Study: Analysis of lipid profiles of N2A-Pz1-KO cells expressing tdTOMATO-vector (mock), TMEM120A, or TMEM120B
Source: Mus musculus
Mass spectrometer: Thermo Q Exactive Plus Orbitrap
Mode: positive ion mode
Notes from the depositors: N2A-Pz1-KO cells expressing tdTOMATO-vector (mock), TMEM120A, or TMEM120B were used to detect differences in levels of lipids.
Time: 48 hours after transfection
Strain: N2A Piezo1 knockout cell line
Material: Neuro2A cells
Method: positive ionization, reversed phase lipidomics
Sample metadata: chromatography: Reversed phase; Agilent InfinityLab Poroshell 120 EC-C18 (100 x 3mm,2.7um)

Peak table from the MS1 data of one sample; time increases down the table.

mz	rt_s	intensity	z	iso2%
727.621	921	2.4e5	-	-
866.745	921	2.0e5	-	-
553.519	921	1.9e5	-	-
570.546	922	7.6e5	1	-
953.776	922	2.4e5	-	-
698.702	922	1.9e5	-	-
766.728	922	1.6e5	-	-
566.623	922	1.6e5	-	-
914.757	923	3.8e5	1	-
710.629	923	2.6e5	-	-
596.561	923	7.8e5	1	-
619.602	923	5.7e5	1	-
685.653	923	5.4e5	-	-
659.595	923	5.1e5	-	-
772.702	923	4.2e5	1	-
592.639	924	5.8e5	1	-
952.773	924	3.6e5	-	-
693.759	924	2.4e5	-	-
872.785	924	2.3e5	1	-
738.733	924	1.8e5	-	-
603.605	924	1.6e5	-	-
826.713	925	8.1e5	1	-
680.655	925	5.7e5	1	-
622.577	925	2.9e5	-	-
940.773	925	2.1e5	-	-
625.613	925	1.8e5	-	-
896.791	925	1.7e5	1	-
944.739	925	1.6e5	-	-
860.748	926	8.7e5	1	21
716.670	926	4.0e5	1	-
644.561	926	2.2e5	-	-
724.671	926	1.8e5	-	-
748.681	926	1.7e5	-	-
672.651	926	1.7e5	-	-
887.766	927	2.9e5	-	-
798.718	927	2.3e5	1	-
852.728	928	1.1e6	1	15
710.665	928	3.4e5	1	-
724.647	928	2.1e5	-	-
936.822	928	1.9e5	-	-
590.623	928	1.9e5	-	-
696.614	929	7.3e5	1	-
668.655	929	2.0e5	-	-
784.702	929	5.8e5	1	-
758.723	929	2.2e5	-	-
976.771	929	2.1e5	-	-
922.807	929	2.1e5	1	-
842.744	929	2.0e5	1	-
397.383	929	1.6e5	-	-
886.762	930	4.5e5	-	-
868.796	930	2.6e5	1	-
860.731	930	2.3e5	-	-
878.744	931	5.3e5	1	-
563.915	931	3.8e5	-	-
950.755	931	3.5e5	-	-
894.812	931	2.2e5	1	-
868.760	931	2.1e5	1	-
903.761	932	1.2e6	1	-
726.698	932	4.4e5	1	-
810.718	932	3.0e5	1	-
642.639	932	2.1e5	1	-
600.556	932	1.9e5	-	-
784.739	932	1.7e5	-	-
691.621	933	4.1e5	-	-
756.744	933	2.5e5	1	-
752.749	933	2.3e5	1	-
768.744	933	2.2e5	1	-
496.509	933	2.1e5	-	-
782.759	933	1.7e5	-	-
703.621	934	1.2e6	1	12
712.645	934	8.3e5	1	-
522.524	934	5.3e5	1	-
681.639	934	2.2e5	-	-
479.482	934	1.9e5	-	-
770.760	934	1.7e5	-	-
665.644	934	1.0e6	1	-
663.628	934	8.9e5	1	-
729.636	934	7.2e5	1	-
425.399	934	3.5e5	-	-
842.708	934	3.3e5	-	-
951.758	934	2.5e5	-	-
714.697	934	2.3e5	1	-
669.639	934	1.8e5	-	-
621.618	935	8.7e5	1	-
738.660	935	6.5e5	1	-
661.610	935	6.2e5	1	-
647.633	935	2.6e5	-	-
912.816	935	2.2e5	1	-
409.237	935	2.0e5	-	-
397.367	935	1.9e5	-	-
973.774	935	1.6e5	-	-
690.618	936	2.5e5	-	-
528.535	936	1.6e5	-	-
750.697	937	1.1e6	1	-
771.647	937	5.9e5	1	-
548.540	937	3.5e5	1	-
687.626	937	2.9e5	1	-
383.330	937	2.7e5	-	-
822.712	938	3.7e5	1	-
554.550	938	3.4e5	1	-
972.770	938	2.8e5	-	-
764.602	938	2.2e5	1	-
534.451	938	2.0e5	-	-
980.804	939	4.1e5	1	-
868.719	939	3.4e5	1	-
942.788	939	2.1e5	-	-
843.712	939	1.8e5	-	-
968.803	939	1.7e5	-	-
896.749	940	1.5e6	1	20
598.577	940	1.2e6	1	9
764.676	940	5.3e5	1	-
712.681	940	4.0e5	1	-
800.734	940	3.9e5	1	-
760.660	940	3.2e5	1	-
774.675	940	2.8e5	1	-
726.662	940	2.5e5	1	-
510.524	940	2.1e5	-	-
536.957	940	2.8e5	-	-
708.686	940	2.4e5	1	-
853.681	940	1.9e5	-	-
608.670	940	1.7e5	-	-
828.649	941	1.2e6	1	-
854.744	941	5.3e5	1	-
826.670	941	2.7e5	1	-
914.793	941	2.3e5	-	-
826.749	941	2.1e5	1	-
718.613	941	2.1e5	-	-
980.754	942	9.2e5	1	26
624.592	942	5.5e5	1	-
752.676	942	4.4e5	-	-
842.691	942	3.8e5	-	-
738.696	942	2.1e5	-	-
963.727	942	2.1e5	-	-
880.759	943	7.7e5	1	-
888.778	943	1.8e5	-	-
854.702	943	1.7e5	1	-
536.540	944	3.6e5	1	-
520.509	944	3.5e5	1	-
753.680	945	2.6e5	-	-
542.551	945	2.4e5	-	-
738.618	945	2.4e5	1	-
812.732	945	1.1e6	-	-
847.822	945	1.8e5	1	-
896.827	946	3.5e5	1	-
790.691	946	3.0e5	1	-
854.780	946	2.5e5	-	-
745.631	946	1.9e5	-	-
931.791	947	3.5e5	1	-
762.586	947	2.1e5	-	-
906.775	947	2.1e5	1	-
813.736	948	5.6e5	-	-
566.912	948	4.4e5	-	-
691.660	948	3.5e5	1	-
922.843	948	2.3e5	1	-
905.814	948	2.0e5	1	-
940.847	948	1.6e5	-	-
838.749	949	8.1e5	1	-
731.652	949	6.4e5	-	-
778.691	949	5.1e5	1	-
828.765	949	3.7e5	1	-
1004.802	949	3.2e5	1	-
754.728	949	2.1e5	1	-
824.770	949	2.1e5	-	-
979.789	949	2.0e5	-	-
568.566	949	1.7e5	-	-
909.830	949	1.5e5	-	-
667.660	950	1.1e6	1	11
870.739	950	7.5e5	-	-
524.540	950	4.1e5	-	-
693.676	950	2.5e5	-	-
757.668	951	3.6e5	1	-
507.513	951	3.1e5	1	-
836.770	951	2.5e5	1	-
736.660	951	2.4e5	1	-
666.582	951	1.3e6	1	11
1008.835	951	4.7e5	1	-
732.655	951	3.0e5	-	-
550.556	952	1.7e6	1	7
871.742	952	4.6e5	1	-
778.728	952	4.0e5	1	-
689.641	952	3.8e5	1	-
649.649	952	3.4e5	1	-
978.786	952	3.2e5	-	-
1055.589	952	3.2e5	1	-
750.676	952	2.3e5	1	-
555.511	952	1.7e5	-	-
1000.801	952	1.7e5	-	-
684.686	953	1.3e6	1	11
692.597	953	9.8e5	1	11
710.702	953	5.9e5	1	-
533.529	953	3.6e5	1	-
525.543	953	1.6e5	-	-
798.677	955	3.6e5	-	-
804.707	955	2.5e5	-	-
762.676	955	1.7e5	1	-
539.540	956	1.6e6	1	9
561.521	956	1.4e6	1	7
754.692	956	6.9e5	1	16
584.598	956	6.0e5	1	-
576.571	956	3.3e5	1	-
